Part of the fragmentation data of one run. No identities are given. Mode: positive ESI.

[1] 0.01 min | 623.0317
big peaks [above 20% of base peak]: 623.0312, 540.0040, 477.9843, 558.0148
mid-size peaks [5-20%]: 475.9891, 455.9813, 393.9635, 413.9700, 415.9657, 331.9427, 541.0076, 289.9298, 351.9499
small peaks [below 5%]: 457.9755, 478.9867, 395.9583, 269.9213

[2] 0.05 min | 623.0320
big peaks [above 20% of base peak]: 623.0317, 540.0035, 558.0141, 477.9861
mid-size peaks [5-20%]: 455.9826, 393.9612, 475.9894, 331.9436, 415.9674, 413.9697, 541.0065, 289.9307
small peaks [below 5%]: 351.9511, 325.2025, 457.9779

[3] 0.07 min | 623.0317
big peaks [above 20% of base peak]: 623.0323, 540.0043, 477.9856, 558.0151
mid-size peaks [5-20%]: 393.9635, 475.9886, 455.9825, 415.9665, 413.9713, 541.0071, 331.9435, 457.9812, 351.9520
small peaks [below 5%]: 395.9617, 353.9483, 559.0150, 289.9284, 269.9221

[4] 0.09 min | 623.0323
big peaks [above 20% of base peak]: 623.0320, 540.0042, 477.9856, 558.0152
mid-size peaks [5-20%]: 393.9634, 475.9896, 455.9821, 413.9698, 415.9669, 541.0047, 331.9432, 351.9521, 457.9760
small peaks [below 5%]: 289.9297, 353.9460, 411.9766, 290.9130, 478.9802, 373.9553

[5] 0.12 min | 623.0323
big peaks [above 20% of base peak]: 623.0311, 540.0035, 477.9858, 558.0151
mid-size peaks [5-20%]: 475.9892, 393.9630, 455.9827, 413.9698, 541.0040, 415.9665, 331.9435, 351.9509
small peaks [below 5%]: 457.9768, 289.9305, 373.9567, 125.9635, 329.9484

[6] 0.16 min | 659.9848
big peaks [above 20% of base peak]: 341.1977, 339.1825, 342.2051, 343.2153
mid-size peaks [5-20%]: 355.1787, 357.1942, 340.1851, 325.2043, 343.1788, 358.2017
small peaks [below 5%]: 356.1864

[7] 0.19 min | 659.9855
big peaks [above 20% of base peak]: 341.1995, 339.1834, 343.2122, 342.2011
mid-size peaks [5-20%]: 357.1941, 355.1788, 355.2157, 340.1869, 325.2017, 356.1879, 359.2061, 345.2344, 358.2009, 344.2236

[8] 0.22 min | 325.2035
big peaks [above 20% of base peak]: 218.9659, 200.9541, 182.9408, 190.9692, 208.9368, 220.9654, 162.9720, 184.9390
mid-size peaks [5-20%]: 154.9433, 219.9669, 172.9569, 126.9452, 192.9671, 172.9112, 190.9250, 202.9523, 258.9482, 191.9720, 138.9454, 201.9519, 144.9581, 226.9462

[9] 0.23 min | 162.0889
big peaks [above 20% of base peak]: 162.0891
mid-size peaks [5-20%]: 102.0601, 116.0776
small peaks [below 5%]: 103.0073, 84.9942, 130.0573, 58.0269, 160.0745, 101.0272, 114.0618, 60.0422, 60.9918, 128.0798, 100.0445, 103.0645, 74.0588

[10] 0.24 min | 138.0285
big peaks [above 20% of base peak]: 138.0285, 94.0324, 92.0165
mid-size peaks [5-20%]: 110.0300, 93.0238, 77.9986, 96.0120, 79.0058
small peaks [below 5%]: 65.0006, 95.0354, 136.0123, 125.0189

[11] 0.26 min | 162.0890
big peaks [above 20% of base peak]: 162.0890
mid-size peaks [5-20%]: 102.0596
small peaks [below 5%]: 116.0774, 103.0071, 101.0275, 58.0271, 160.0731, 130.0614, 115.0329, 70.0295, 84.9931, 128.0776, 146.0579, 60.0445, 86.0630, 60.9918

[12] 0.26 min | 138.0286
big peaks [above 20% of base peak]: 138.0287, 94.0323, 92.0165, 77.9986
mid-size peaks [5-20%]: 93.0239, 110.0298, 96.0122, 79.0058, 65.0009
small peaks [below 5%]: 95.0354, 125.0189, 136.0125

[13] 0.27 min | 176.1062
big peaks [above 20% of base peak]: 174.0903, 114.0623, 176.1057, 98.0645, 128.0790, 84.9942, 83.0382
mid-size peaks [5-20%]: 142.0598, 127.0329, 82.0305, 117.0260, 92.8676, 84.0452, 71.0103
small peaks [below 5%]: 126.0296, 75.0066, 115.0629

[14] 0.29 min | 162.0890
big peaks [above 20% of base peak]: 162.0888
mid-size peaks [5-20%]: 102.0605, 101.0289, 86.0259
small peaks [below 5%]: 116.0760, 103.0077, 114.0637, 102.0310, 84.9934, 60.9885, 160.0741, 70.9733, 98.0281, 101.9908, 117.0767, 100.0789, 101.9477, 107.0513, 100.0492, 115.0280, 86.0633

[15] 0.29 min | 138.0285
big peaks [above 20% of base peak]: 138.0284, 94.0328, 92.0165
mid-size peaks [5-20%]: 110.0300, 77.9980, 93.0238, 96.0126, 79.0069
small peaks [below 5%]: 136.0125, 95.0371, 80.0129, 65.0015, 110.0038

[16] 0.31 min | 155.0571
big peaks [above 20% of base peak]: 109.0456, 110.0534, 155.0571, 95.0280
mid-size peaks [5-20%]: 137.0441, 111.0592

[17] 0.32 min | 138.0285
big peaks [above 20% of base peak]: 138.0291, 94.0325, 92.0167, 93.0240
mid-size peaks [5-20%]: 110.0301, 77.9979, 79.0063, 96.0127
small peaks [below 5%]: 65.0005, 136.0118, 125.0166, 95.0366, 105.0167, 111.0301, 66.0070, 124.0089, 119.0067, 98.9526

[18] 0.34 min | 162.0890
big peaks [above 20% of base peak]: 162.0886
mid-size peaks [5-20%]: 102.0595, 144.0570, 101.0278, 105.0395, 116.0768, 113.9350, 130.0602
small peaks [below 5%]: 96.0489, 119.0060, 143.0470, 91.0203, 160.0835, 129.0406, 116.0286, 160.0677, 159.0103, 140.9912

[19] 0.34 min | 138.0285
big peaks [above 20% of base peak]: 138.0287, 94.0324, 92.0159, 93.0238
mid-size peaks [5-20%]: 77.9982, 95.0351, 110.0288, 79.0059, 96.0107, 65.0021
small peaks [below 5%]: 125.0177

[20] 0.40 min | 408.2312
big peaks [above 20% of base peak]: 406.2505, 408.2320, 406.1881, 133.0762, 145.0769, 131.0574, 157.0756, 161.0740, 109.0350, 123.0517, 119.0583, 147.0548, 159.0565, 105.0385, 333.1572, 149.0719, 163.0495, 177.0708, 360.1689, 163.0882, 374.1904, 165.0665

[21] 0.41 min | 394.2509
big peaks [above 20% of base peak]: 394.2489, 392.2682, 392.2346, 161.0720, 147.0545, 135.0532, 165.0654, 392.2048, 95.0163, 157.0768, 133.0728, 93.0388, 133.0378, 151.0490, 105.0388, 149.0707, 163.0513, 121.0722, 131.0577, 376.2423, 159.0920, 123.0528

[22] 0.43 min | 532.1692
big peaks [above 20% of base peak]: 164.0472, 162.0316, 381.0990, 325.1075, 176.0484
mid-size peaks [5-20%]: 353.1072, 165.0494, 146.0343, 177.0544, 151.0376, 190.0284, 532.1705, 163.0352, 341.1040, 382.1045, 352.0718, 155.0569, 148.0279, 326.1075
small peaks [below 5%]: 148.0148, 118.0568, 178.0639

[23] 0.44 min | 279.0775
big peaks [above 20% of base peak]: 124.0586, 108.0139, 204.0244, 155.9872, 186.0119, 92.0167, 213.0951
mid-size peaks [5-20%]: 279.0781, 122.0431, 125.0614, 95.0277
small peaks [below 5%]: 107.0293, 205.0279, 123.0503

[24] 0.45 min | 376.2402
big peaks [above 20% of base peak]: 376.2397, 119.0562, 175.0526, 147.0557, 145.0753, 187.0895, 169.0782, 107.0550, 105.0395, 133.0746, 135.0908, 189.0705, 93.0357, 137.0324, 157.0762, 143.0593, 171.0940, 358.2293, 131.0587, 151.0519, 123.0513, 159.0910

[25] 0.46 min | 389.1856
big peaks [above 20% of base peak]: 389.1855
mid-size peaks [5-20%]: 387.1696, 131.0574, 317.1619, 191.0848, 157.0792, 133.0753, 177.0689, 135.0900, 373.1562, 161.0736, 105.0402
small peaks [below 5%]: 109.0336, 151.0495, 147.0547, 159.0548, 93.0376, 119.0581, 371.1706, 137.0328, 203.0975, 183.0947

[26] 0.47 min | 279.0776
big peaks [above 20% of base peak]: 124.0586, 108.0140, 204.0237, 155.9872, 186.0120, 92.0166
mid-size peaks [5-20%]: 213.0951, 122.0435, 279.0773, 125.0614
small peaks [below 5%]: 123.0504

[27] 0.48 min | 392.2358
big peaks [above 20% of base peak]: 390.1879, 145.0743, 390.2581, 109.0352, 375.1685, 147.0568, 105.0384, 119.0552, 135.0907, 173.0733, 135.0526, 175.0921, 147.0909, 131.0577, 171.0941, 95.0160, 249.1310, 149.0692, 389.1852, 159.0935, 175.0556, 121.0374

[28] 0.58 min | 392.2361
big peaks [above 20% of base peak]: 346.1911, 175.0536, 332.2127, 347.1940, 147.0549, 392.2354
mid-size peaks [5-20%]: 251.1110, 119.0569, 133.0746, 164.0226, 131.0576, 187.0912, 162.0435, 177.0689, 93.0375, 171.0946, 234.1319, 390.1857, 133.0382, 161.0359, 189.0695, 203.0875

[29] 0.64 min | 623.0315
big peaks [above 20% of base peak]: 623.0317, 540.0044, 477.9856, 558.0146
mid-size peaks [5-20%]: 393.9649, 475.9919, 455.9831, 413.9710, 415.9674, 541.0062, 331.9429, 351.9503, 289.9327
small peaks [below 5%]: 307.1405, 457.9821, 478.9798

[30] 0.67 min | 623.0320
big peaks [above 20% of base peak]: 623.0320, 540.0040, 558.0150, 477.9863
mid-size peaks [5-20%]: 475.9888, 393.9648, 455.9822, 415.9662, 331.9420, 413.9698, 541.0061, 351.9506, 307.1397
small peaks [below 5%]: 289.9316, 457.9760, 269.9225

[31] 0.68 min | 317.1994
big peaks [above 20% of base peak]: 119.0566, 107.0551, 133.0748, 145.0757, 159.0919, 93.0379, 175.0888, 105.0385, 157.0773, 143.0594, 147.0552, 131.0579, 161.0719, 147.0916, 185.1118, 109.0333, 197.1132, 142.0519, 173.0747, 135.0542, 171.0957, 161.1087

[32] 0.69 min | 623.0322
big peaks [above 20% of base peak]: 623.0319, 540.0045, 477.9846, 558.0165, 393.9633
mid-size peaks [5-20%]: 475.9901, 455.9830, 415.9656, 413.9710, 541.0055, 331.9432, 351.9499, 289.9292
small peaks [below 5%]: 395.9587, 457.9790, 373.9570, 269.9242, 291.9256, 287.9342, 125.9635

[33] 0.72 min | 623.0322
big peaks [above 20% of base peak]: 623.0324, 540.0035, 477.9865, 558.0158
mid-size peaks [5-20%]: 475.9901, 393.9633, 455.9828, 415.9656, 413.9695, 541.0078, 331.9419
small peaks [below 5%]: 351.9506, 457.9806, 289.9317, 478.9855, 353.9467, 269.9227, 287.9329

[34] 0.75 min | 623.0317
big peaks [above 20% of base peak]: 623.0323, 540.0039, 558.0153, 477.9839
mid-size peaks [5-20%]: 475.9897, 393.9624, 455.9829, 413.9705, 415.9661, 331.9441, 541.0059, 457.9782, 351.9489
small peaks [below 5%]: 289.9316, 269.9222, 478.9820, 559.0196

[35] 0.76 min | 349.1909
big peaks [above 20% of base peak]: 161.0722, 93.0371, 135.0536, 119.0564, 149.0710, 109.0345, 143.0592, 147.0548, 107.0548, 133.0744, 131.0584, 175.0885, 145.0767, 121.0733, 173.0735, 159.0557, 171.0932, 121.0357, 145.0391, 165.0671, 173.1104, 157.0771

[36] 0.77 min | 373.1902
big peaks [above 20% of base peak]: 373.1898, 371.1729
mid-size peaks [5-20%]: 173.0731, 357.1630, 163.0512, 119.0562, 145.0736, 157.0792, 147.0521, 149.0723, 355.1720, 175.0549
small peaks [below 5%]: 161.0375, 199.1295, 143.0588, 177.0690, 95.0177, 209.1109, 355.9442, 315.1437, 249.1289, 329.1983

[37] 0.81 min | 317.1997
big peaks [above 20% of base peak]: 145.0751, 119.0570, 157.0777, 105.0389, 107.0553, 133.0742, 159.0936, 131.0579, 147.0905, 175.0892, 161.0729, 135.0531, 169.0791, 173.0744, 171.0934, 149.0700, 93.0359, 109.0341, 143.0599, 159.0557, 183.0953, 147.0561

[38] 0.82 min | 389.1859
big peaks [above 20% of base peak]: 389.1859, 387.1725
mid-size peaks [5-20%]: 371.1747, 331.1385, 271.1153
small peaks [below 5%]: 317.1587, 341.1592, 205.0643, 357.1558, 373.1535, 273.1298, 219.0808, 189.0716, 343.1456, 95.0156, 233.0997, 259.1207, 315.1464, 105.0396, 359.1663, 149.0690, 217.0674

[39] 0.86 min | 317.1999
big peaks [above 20% of base peak]: 133.0753, 145.0761, 131.0582, 159.0927, 147.0906, 119.0570, 161.0737, 175.0900, 107.0521, 157.0784, 105.0395, 143.0598, 171.0932, 183.0954, 173.1100, 185.1099, 93.0377, 135.0533, 177.0687, 147.0536, 121.0725, 163.0507

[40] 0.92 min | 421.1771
big peaks [above 20% of base peak]: 419.1960, 421.1790, 389.1868, 387.1710, 419.1587, 166.0621, 391.2025, 359.1720, 403.1653, 405.1847, 167.0694, 331.1447, 233.0605, 390.1871, 163.0520
mid-size peaks [5-20%]: 347.1713, 277.1287, 233.0972, 177.0690, 259.0783, 403.2011, 358.2251

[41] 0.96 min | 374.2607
big peaks [above 20% of base peak]: 374.2621
mid-size peaks [5-20%]: 145.0751, 175.0888, 173.0741, 105.0379, 107.0555, 357.1597, 213.1066
small peaks [below 5%]: 109.0349, 161.0714, 189.0687, 135.0548, 137.0324, 157.0762, 199.0922, 169.0791, 171.0946, 143.0585, 185.1106, 233.0974, 356.2502, 177.0708

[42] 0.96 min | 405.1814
big peaks [above 20% of base peak]: 405.1833, 403.2029, 390.2105, 403.1656, 389.1853
mid-size peaks [5-20%]: 387.1697, 371.1724, 189.0689, 374.2258, 373.1516, 345.1612, 331.1420, 357.1200, 147.0555, 207.0797, 371.1439, 259.1164, 359.1695, 277.1276, 151.0075, 163.0506, 327.1889

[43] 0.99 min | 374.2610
big peaks [above 20% of base peak]: 374.2605
mid-size peaks [5-20%]: 159.0920, 145.0745, 372.1754, 173.0727, 166.0625, 157.0772, 147.0525, 131.0584, 105.0400, 356.2489, 177.0685, 197.1124, 191.0852, 119.0560, 185.1139, 311.1894, 189.0709, 213.1081, 133.0744, 357.1568, 156.0695

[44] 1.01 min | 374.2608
big peaks [above 20% of base peak]: 374.2607, 372.1763, 157.0765, 166.0629
mid-size peaks [5-20%]: 359.1746, 173.0720, 175.0893, 191.0857, 177.0681, 147.0557, 149.0696, 119.0574, 159.0927, 131.0593, 147.0932, 357.1560, 107.0556, 145.0775, 213.1093, 289.1243, 195.0964, 209.1137

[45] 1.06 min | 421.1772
big peaks [above 20% of base peak]: 419.1954, 387.1668, 421.1777, 389.1815, 419.1578, 145.0752, 375.1671, 303.1079
mid-size peaks [5-20%]: 403.1622, 329.1623, 135.0554, 391.2007, 359.1381, 361.1905, 251.1128, 358.1651, 373.1604, 373.1955, 331.1775, 173.0716, 235.0400, 175.0477

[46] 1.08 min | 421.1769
big peaks [above 20% of base peak]: 419.1970, 421.1778, 389.1872, 387.1713, 391.2029, 163.0498
mid-size peaks [5-20%]: 95.0166, 359.1728, 235.1141, 403.1666, 349.1501, 405.1802, 173.0732, 361.1490, 109.0343, 331.1436, 233.0976, 229.1029, 233.0629, 361.1914, 105.0372, 175.0490

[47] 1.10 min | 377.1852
big peaks [above 20% of base peak]: 377.1852, 375.2059, 375.1702, 359.1753
mid-size peaks [5-20%]: 119.0564, 145.0781, 143.0595, 105.0387, 161.0725, 173.0718, 149.0720, 147.0550, 245.0997, 133.0750, 177.0713, 169.0771, 183.0976, 163.0514, 175.0883, 157.0769, 187.0902
small peaks [below 5%]: 223.1302

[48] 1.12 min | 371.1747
big peaks [above 20% of base peak]: 371.1747
mid-size peaks [5-20%]: 369.1944, 133.0743, 105.0393, 369.1655, 107.0555, 149.0699, 109.0710
small peaks [below 5%]: 189.0678, 119.0566, 111.0487, 93.0365, 173.0782, 109.0338, 175.0889, 159.0950, 135.0530, 159.0591, 209.1102, 127.0483, 301.1709, 355.9458

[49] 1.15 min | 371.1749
big peaks [above 20% of base peak]: 371.1747
mid-size peaks [5-20%]: 123.0517, 369.1628, 95.0165, 105.0386, 131.0587, 189.0685, 149.0711, 133.0760, 145.0753, 355.1803, 93.0380, 197.1136, 109.0325, 119.0558, 193.1002
small peaks [below 5%]: 259.1144, 341.1659, 214.1247, 95.0536, 107.0547, 273.1324

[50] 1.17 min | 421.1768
big peaks [above 20% of base peak]: 419.1977, 421.1798, 359.1760, 387.1671
mid-size peaks [5-20%]: 405.1803, 347.1757, 161.0740, 119.0554, 317.1595, 389.1850, 401.1866, 177.0695, 249.0941, 107.0546, 391.2040, 343.1784, 331.1386, 361.1924, 105.0378, 387.1322, 131.0552, 109.0351

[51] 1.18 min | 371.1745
big peaks [above 20% of base peak]: 371.1739
mid-size peaks [5-20%]: 369.1613, 157.0766, 259.1157, 105.0388, 151.0858, 175.0913, 369.1982, 147.0930, 189.0662, 95.0520
small peaks [below 5%]: 119.0564, 177.0681, 161.0708, 183.0930, 147.0549, 107.0553, 160.0581, 159.0553, 149.0706, 353.1660, 343.1747

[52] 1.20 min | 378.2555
big peaks [above 20% of base peak]: 376.2017, 105.0388, 149.0699, 359.1750, 107.0553, 119.0564, 376.1740, 131.0596, 133.0739, 135.0547, 339.1847, 145.0749, 109.0334, 121.0358, 203.1220, 161.0713, 185.0751, 91.0205, 147.0547, 117.0394, 183.0933, 143.0587

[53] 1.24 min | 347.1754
big peaks [above 20% of base peak]: 145.0754, 105.0393, 157.0770, 159.0567, 131.0578, 169.0780, 119.0568, 107.0556, 135.0536, 133.0737, 149.0714, 143.0592, 109.0343, 173.0740, 187.0904, 209.1141, 91.0212, 185.0740, 161.0725, 177.0684, 93.0364, 171.0961

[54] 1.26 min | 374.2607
big peaks [above 20% of base peak]: 374.2610, 177.0687, 189.0677, 372.1768, 171.0927, 145.0755, 166.0639, 119.0564, 175.0520, 91.0205
mid-size peaks [5-20%]: 105.0380, 157.0771, 178.0712, 185.0747, 149.0706, 161.0741, 259.1156, 163.0862, 173.0741, 199.0920, 169.0787, 135.0524

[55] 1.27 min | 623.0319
big peaks [above 20% of base peak]: 623.0323, 540.0040, 477.9852, 558.0156
mid-size peaks [5-20%]: 475.9892, 393.9624, 455.9818, 415.9660, 413.9704, 331.9437, 541.0053, 351.9509
small peaks [below 5%]: 457.9765, 478.9856, 289.9294

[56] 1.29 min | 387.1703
big peaks [above 20% of base peak]: 387.1707, 187.0503
mid-size peaks [5-20%]: 355.1397, 341.1248, 369.1606, 247.1150, 371.1748, 329.1580, 249.1320, 341.1598, 131.0583, 105.0397, 329.1281, 385.1556, 259.1149, 175.0515, 342.1287, 219.0805, 247.0775, 315.1471, 169.0774, 177.0660

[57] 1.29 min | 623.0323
big peaks [above 20% of base peak]: 623.0316, 540.0036, 558.0162, 477.9849
mid-size peaks [5-20%]: 455.9817, 475.9914, 393.9637, 415.9661, 541.0066, 413.9727, 331.9428, 351.9497
small peaks [below 5%]: 457.9804, 373.9566, 269.9233, 329.9505

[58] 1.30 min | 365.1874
big peaks [above 20% of base peak]: 149.0709, 135.0537, 145.0763, 177.0690, 119.0569, 133.0744, 105.0397, 173.0725, 143.0595, 157.0777, 121.0355, 163.0522, 161.0728, 107.0552, 147.0539, 121.0721, 95.0169, 137.0338, 197.1124, 159.0934, 109.0341, 131.0580

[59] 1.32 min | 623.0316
big peaks [above 20% of base peak]: 623.0320, 540.0031, 477.9845, 558.0164
mid-size peaks [5-20%]: 455.9818, 393.9634, 475.9869, 413.9709, 331.9437, 415.9669, 541.0084, 457.9786, 351.9503, 478.9866
small peaks [below 5%]: 125.9628, 353.9495, 329.9474

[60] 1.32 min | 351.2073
big peaks [above 20% of base peak]: 145.0755, 161.0724, 149.0699, 131.0577, 105.0393, 157.0761, 107.0555, 175.0890, 93.0376, 135.0543, 173.0731, 119.0553, 171.0945, 147.0549, 143.0590, 91.0210, 349.1896, 121.0724, 95.0535, 187.0916, 147.0911, 177.0709

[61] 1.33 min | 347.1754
big peaks [above 20% of base peak]: 145.0750, 135.0534, 163.0511, 131.0583, 107.0548, 133.0748, 157.0774, 161.0729, 105.0380, 119.0560, 169.0791, 151.0499, 159.0932, 143.0593, 123.0525, 147.0551, 175.0535, 175.0880, 177.0684, 95.0172, 171.0943, 159.0568

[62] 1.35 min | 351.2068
big peaks [above 20% of base peak]: 145.0756, 161.0722, 119.0560, 149.0710, 131.0584, 349.1895, 175.0900, 121.0735, 157.0772, 135.0534, 133.0728, 171.0928, 107.0549, 93.0363, 147.0912, 143.0595, 105.0394, 159.0938, 173.0731, 201.1142, 159.0558, 123.0521

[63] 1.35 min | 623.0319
big peaks [above 20% of base peak]: 623.0319, 540.0038, 477.9839, 558.0142
mid-size peaks [5-20%]: 475.9891, 393.9633, 455.9824, 415.9668, 541.0060, 413.9728, 331.9418, 351.9513
small peaks [below 5%]: 289.9304, 457.9827, 478.9860

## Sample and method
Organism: Sarcophyton glaucum
Mass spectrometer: maXis
This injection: extract: dichloromethane-methanol (1:1); method: C18 reverse phase, ESI positive, maXis; latitude and longitude as deposited: 7.54 N, 134.47 E; material: soft coral tissue, dried; genotype: clade D
Dataset: Sarcophyton coral samples from Palau
Tags: coral
